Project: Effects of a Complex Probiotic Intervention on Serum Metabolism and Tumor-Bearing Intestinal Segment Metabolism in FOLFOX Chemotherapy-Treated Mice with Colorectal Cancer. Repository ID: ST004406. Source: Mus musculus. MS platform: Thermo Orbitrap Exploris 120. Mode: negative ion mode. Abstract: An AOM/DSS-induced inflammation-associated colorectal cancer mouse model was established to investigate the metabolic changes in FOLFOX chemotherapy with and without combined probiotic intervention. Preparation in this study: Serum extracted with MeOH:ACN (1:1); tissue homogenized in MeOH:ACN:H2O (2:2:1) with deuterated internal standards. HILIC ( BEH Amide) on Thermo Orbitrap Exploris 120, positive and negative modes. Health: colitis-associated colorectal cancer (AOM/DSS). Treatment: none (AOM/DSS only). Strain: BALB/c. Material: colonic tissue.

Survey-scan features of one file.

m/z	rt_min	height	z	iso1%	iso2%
226.994	0.21	1.1e7	-	-	-
183.004	0.21	1.3e6	-	-	-
265.146	0.22	2.4e8	1	12	4
465.302	0.22	2.2e8	1	31	3
293.178	0.22	9.8e7	1	15	4
309.172	0.22	7.5e7	1	14	46
337.204	0.22	2.8e7	1	16	-
172.991	0.22	2.0e7	1	6	-
187.006	0.22	1.7e7	1	7	-
188.985	0.22	1.6e7	-	-	-
201.022	0.22	1.3e7	1	9	-
463.286	0.22	1.1e7	1	32	-
203.001	0.22	5.4e6	-	-	-
479.317	0.22	3.5e6	-	-	-
477.302	0.22	2.6e6	-	-	-
117.020	0.22	2.5e6	-	-	-
547.305	0.22	1.5e6	-	-	-
260.004	0.22	1.4e6	-	-	-
321.209	0.22	1.4e6	-	-	-
759.487	0.22	1.4e6	-	-	-
325.183	0.23	4.4e7	1	19	4
353.198	0.23	3.9e7	1	17	-
187.041	0.23	3.5e7	1	7	-
339.198	0.23	3.3e7	1	21	4
397.225	0.23	2.1e7	1	21	4
381.230	0.23	1.6e7	1	20	4
186.045	0.23	8.5e6	-	-	-
425.256	0.23	7.8e6	1	21	-
321.042	0.23	4.8e6	-	-	-
481.297	0.23	2.0e6	-	-	-
212.001	0.24	1.4e7	1	8	-
441.251	0.24	1.4e7	1	22	-
297.152	0.24	1.1e7	1	16	-
469.282	0.24	4.2e6	-	-	-
513.308	0.24	3.0e6	-	-	-
188.001	0.24	1.9e6	-	-	-
350.124	0.24	1.6e6	-	-	-
126.904	0.24	1.6e6	-	-	-
549.285	0.24	1.3e6	-	-	-
394.077	0.25	4.1e8	1	19	3
677.533	0.25	8.1e7	1	45	-
675.517	0.25	5.5e7	1	48	-
651.517	0.25	4.1e7	1	40	-
679.548	0.25	3.8e7	1	40	-
146.965	0.25	3.2e7	-	-	-
239.059	0.25	2.0e7	-	-	-
653.533	0.25	1.8e7	-	-	-
223.027	0.25	1.7e7	-	-	-
649.502	0.25	1.6e7	1	46	-
313.077	0.25	1.4e7	-	-	-
165.040	0.25	1.0e7	-	-	-
485.277	0.25	9.9e6	1	25	-
112.985	0.25	8.3e6	-	-	-
141.016	0.25	7.1e6	-	-	-
529.303	0.25	6.7e6	1	25	-
623.486	0.25	5.4e6	-	-	-
303.051	0.25	5.1e6	-	-	-
297.046	0.25	2.7e6	-	-	-
240.057	0.25	2.6e6	-	-	-
149.009	0.25	2.1e6	-	-	-
218.996	0.25	1.8e6	-	-	-
224.026	0.25	1.7e6	-	-	-
261.006	0.25	1.4e6	-	-	-
302.055	0.25	1.3e6	-	-	-
119.975	0.26	2.9e7	-	-	-
573.329	0.26	4.1e6	-	-	-
162.939	0.26	1.7e6	-	-	-
211.133	0.26	1.6e6	-	-	-
155.020	0.26	1.4e6	-	-	-
413.288	0.28	7.3e8	1	26	-
415.304	0.28	6.1e8	1	26	4
461.289	0.28	3.9e7	-	-	-
437.289	0.28	3.8e7	-	-	-
389.244	0.28	3.6e7	1	25	31
391.260	0.28	3.1e7	1	27	33
411.273	0.28	1.6e7	-	-	-
309.221	0.28	1.4e7	-	-	-
285.221	0.28	9.2e6	-	-	-
463.306	0.28	7.4e6	-	-	-
82.954	0.28	4.2e6	-	-	-
465.320	0.28	4.0e6	-	-	-
617.354	0.28	3.1e6	-	-	-
819.514	0.29	1.7e8	1	51	-
821.528	0.29	9.5e7	1	44	-
817.499	0.29	8.9e7	1	50	-
867.513	0.29	7.9e7	-	-	-
389.289	0.29	5.3e7	1	24	-
387.273	0.29	3.4e7	1	22	-
432.250	0.29	6.2e6	-	-	-
551.303	0.29	4.6e6	-	-	-
103.003	0.29	4.3e6	-	-	-
75.008	0.29	2.2e6	-	-	-
565.281	0.29	2.1e6	-	-	-
158.060	0.29	2.1e6	-	-	-
99.008	0.29	1.7e6	-	-	-
760.487	0.29	1.4e6	-	-	-
793.499	0.30	4.6e7	1	44	-
797.528	0.30	2.6e7	1	45	-
386.235	0.30	1.6e7	-	-	-
799.545	0.30	1.4e7	-	-	-
